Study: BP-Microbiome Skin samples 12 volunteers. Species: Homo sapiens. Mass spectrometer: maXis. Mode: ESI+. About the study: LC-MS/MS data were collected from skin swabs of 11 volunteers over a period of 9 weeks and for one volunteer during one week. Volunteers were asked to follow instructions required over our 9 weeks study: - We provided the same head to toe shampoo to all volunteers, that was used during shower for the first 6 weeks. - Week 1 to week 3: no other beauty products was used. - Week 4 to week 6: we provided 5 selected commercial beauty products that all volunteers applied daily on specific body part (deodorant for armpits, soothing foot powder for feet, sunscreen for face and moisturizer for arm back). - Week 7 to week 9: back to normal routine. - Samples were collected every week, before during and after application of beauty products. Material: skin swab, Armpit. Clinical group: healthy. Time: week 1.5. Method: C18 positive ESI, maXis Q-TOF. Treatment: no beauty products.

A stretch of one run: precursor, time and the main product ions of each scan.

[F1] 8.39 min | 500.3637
[155.0872, 80]
[156.1038, 54]
[182.0904, 80]
[203.0287, 50]
[216.9464, 72]
[226.9543, 49]
[262.8485, 68]
[274.9088, 67]
[303.8299, 77]
[347.7900, 66]
[362.9251, 56]
[385.2854, 70]
[440.7191, 48]
[452.3593, 61]
[465.3513, 67]
[466.3510, 51]
[481.8160, 55]
[500.3662, 100]

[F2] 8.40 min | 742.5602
[205.1017, 49]
[233.1796, 65]
[240.2415, 63]
[247.1713, 35]
[311.2894, 79]
[311.9713, 45]
[312.2925, 34]
[314.3036, 37]
[361.2380, 35]
[365.2010, 44]
[373.2762, 48]
[375.1875, 65]
[513.7957, 51]
[675.0984, 35]
[679.5426, 34]
[708.5922, 40]
[725.5307, 35]
[742.5632, 100]

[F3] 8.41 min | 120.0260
[84.9608, 96]
[97.0085, 100]
[101.9492, 90]
[106.0134, 97]

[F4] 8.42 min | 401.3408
[120.9894, 54]
[125.0307, 75]
[133.0946, 51]
[159.1138, 63]
[194.0076, 68]
[206.8966, 43]
[237.1153, 63]
[245.1846, 62]
[251.9070, 56]
[318.3097, 43]
[331.1915, 51]
[355.3382, 51]
[365.3212, 46]
[377.7722, 68]
[383.3213, 100]
[384.3291, 74]
[399.2586, 60]
[399.2989, 59]

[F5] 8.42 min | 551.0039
[87.0461, 82]
[96.0865, 67]
[139.0915, 62]
[151.0953, 70]
[168.9455, 69]
[185.9496, 66]
[242.1652, 77]
[262.8713, 62]
[265.1615, 77]
[331.7453, 96]
[347.7829, 92]
[402.7578, 62]
[403.1968, 70]
[408.3746, 88]
[505.3507, 60]
[534.6321, 81]
[536.9835, 100]
[540.4810, 73]

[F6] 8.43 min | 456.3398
[158.9684, 40]
[227.1930, 100]
[242.8587, 37]
[255.7424, 59]
[288.8458, 76]
[308.0653, 56]
[411.7723, 52]
[429.0992, 30]
[435.2362, 30]

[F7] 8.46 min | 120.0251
[99.5111, 53]
[100.5131, 47]
[108.5160, 100]
[109.1246, 5]
[111.0184, 8]
[111.7548, 24]
[117.5226, 44]

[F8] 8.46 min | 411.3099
[132.9800, 15]
[138.0478, 7]
[140.0733, 31]
[141.8150, 23]
[184.8885, 16]
[202.9610, 5]
[209.8898, 16]
[305.8156, 16]
[350.8446, 23]
[355.2784, 34]
[363.7972, 17]
[394.2380, 13]
[403.7601, 15]
[411.3058, 100]

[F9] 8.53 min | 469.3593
[90.9730, 100]
[160.9521, 58]
[184.1324, 46]
[197.1101, 58]
[215.9990, 87]
[233.8907, 91]
[285.7963, 45]
[287.1691, 53]
[319.8687, 39]
[321.8378, 50]
[340.7931, 83]
[341.1859, 62]
[359.2914, 43]
[386.6840, 33]
[424.2907, 39]
[451.3626, 87]
[467.1718, 46]
[467.8252, 84]

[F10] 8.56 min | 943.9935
[80.9470, 60]
[199.1640, 55]
[265.0580, 55]
[317.8844, 42]
[444.9953, 49]
[515.6817, 43]
[526.7236, 38]
[569.3539, 44]
[578.4643, 45]
[591.3587, 42]
[807.2556, 41]
[868.6819, 50]
[889.5532, 39]
[896.8907, 41]
[939.6345, 40]
[941.0731, 51]
[941.7258, 46]
[943.9897, 100]

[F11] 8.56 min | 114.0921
[114.0926, 100]

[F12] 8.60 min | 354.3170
[95.0876, 37]
[117.0812, 26]
[132.9846, 25]
[147.0807, 25]
[148.9405, 28]
[151.0929, 25]
[181.0540, 24]
[213.1366, 24]
[216.9145, 23]
[226.9565, 28]
[251.2797, 25]
[286.8358, 22]
[314.2972, 28]
[331.3028, 100]
[332.3052, 23]
[333.3115, 35]
[339.1840, 35]
[349.3102, 31]
